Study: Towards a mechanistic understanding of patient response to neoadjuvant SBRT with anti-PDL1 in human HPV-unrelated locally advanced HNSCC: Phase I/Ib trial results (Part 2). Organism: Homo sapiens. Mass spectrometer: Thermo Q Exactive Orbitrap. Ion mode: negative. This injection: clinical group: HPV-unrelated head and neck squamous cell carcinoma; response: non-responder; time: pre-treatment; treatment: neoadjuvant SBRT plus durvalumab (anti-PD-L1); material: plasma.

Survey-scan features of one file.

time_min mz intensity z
0.79 248.913 7.2e4 -
0.79 224.895 5.9e4 -
0.79 250.898 4.8e4 -
0.79 354.904 4.8e4 -
0.79 364.907 4.6e4 -
0.79 176.975 4.2e4 -
0.79 290.890 4.0e4 -
0.79 380.881 3.9e4 -
0.79 186.938 3.9e4 -
0.79 210.918 3.6e4 -
0.79 264.888 3.4e4 -
0.79 115.000 3.4e4 -
0.79 168.972 3.2e4 -
0.79 176.983 2.7e4 -
0.79 356.862 2.7e4 -
0.79 314.885 2.3e4 -
0.79 226.931 2.1e4 -
0.79 394.839 2.0e4 -
0.79 352.945 1.7e4 -
0.79 368.920 1.6e4 -
0.80 256.927 1.4e5 -
0.80 144.974 8.8e4 -
0.80 268.924 8.1e4 -
0.80 114.979 8.1e4 -
0.80 220.918 6.3e4 -
0.80 286.890 5.9e4 -
0.80 222.936 5.0e4 -
0.80 288.875 4.8e4 -
0.80 168.951 4.7e4 -
0.80 310.935 4.3e4 -
0.80 160.948 4.1e4 -
0.80 222.902 3.8e4 -
0.80 200.954 3.8e4 -
0.80 378.865 3.7e4 -
0.80 244.963 3.6e4 -
0.80 262.929 3.3e4 -
0.80 328.867 2.9e4 -
0.80 264.869 2.8e4 -
0.80 238.910 2.7e4 -
0.80 158.969 2.6e4 -
0.80 246.921 2.4e4 -
0.80 248.895 2.4e4 -
0.80 376.907 2.3e4 -
0.80 418.857 2.3e4 -
0.80 522.805 2.3e4 -
0.80 88.976 2.2e4 -
0.80 222.915 2.2e4 -
0.80 120.947 2.1e4 -
0.80 367.105 2.1e4 -
0.80 394.896 2.0e4 -
0.80 384.810 1.7e4 -
0.80 236.892 1.7e4 -
0.80 408.829 1.6e4 -
0.80 344.874 1.6e4 -
0.80 214.866 1.5e4 -
0.80 506.830 1.4e4 -
0.80 195.085 1.3e4 -
0.81 180.925 1.9e5 -
0.81 92.927 1.2e5 -
0.81 310.878 1.1e5 -
0.81 74.960 9.9e4 -
0.81 71.012 9.7e4 -
0.81 118.950 9.4e4 -
0.81 294.904 8.9e4 -
0.81 100.963 8.9e4 -
0.81 150.961 8.7e4 -
0.81 116.958 8.3e4 -
0.81 350.870 8.0e4 -
0.81 196.899 7.9e4 -
0.81 94.924 7.8e4 -
0.81 334.896 7.7e4 -
0.81 220.887 7.7e4 -
0.81 164.977 7.6e4 -
0.81 262.872 7.6e4 -
0.81 246.898 7.6e4 -
0.81 270.942 7.5e4 -
0.81 166.935 6.9e4 -
0.81 286.916 6.7e4 -
0.81 166.956 6.7e4 -
0.81 416.842 6.0e4 -
0.81 260.880 6.0e4 -
0.81 302.864 5.9e4 -
0.81 182.922 5.8e4 -
0.81 180.951 5.5e4 -
0.81 400.868 4.5e4 -
0.81 326.909 4.4e4 -
0.81 366.844 3.6e4 -
0.81 142.948 3.4e4 -
0.81 368.836 3.4e4 -
0.81 76.957 3.3e4 -
0.81 198.892 3.3e4 -
0.81 432.816 3.0e4 -
0.81 156.964 2.9e4 -
0.81 198.897 2.8e4 -
0.81 278.846 2.5e4 -
0.81 352.862 2.5e4 -
0.81 238.884 2.5e4 -
0.81 240.889 2.5e4 -
0.81 392.881 2.4e4 -
0.81 200.889 2.4e4 -
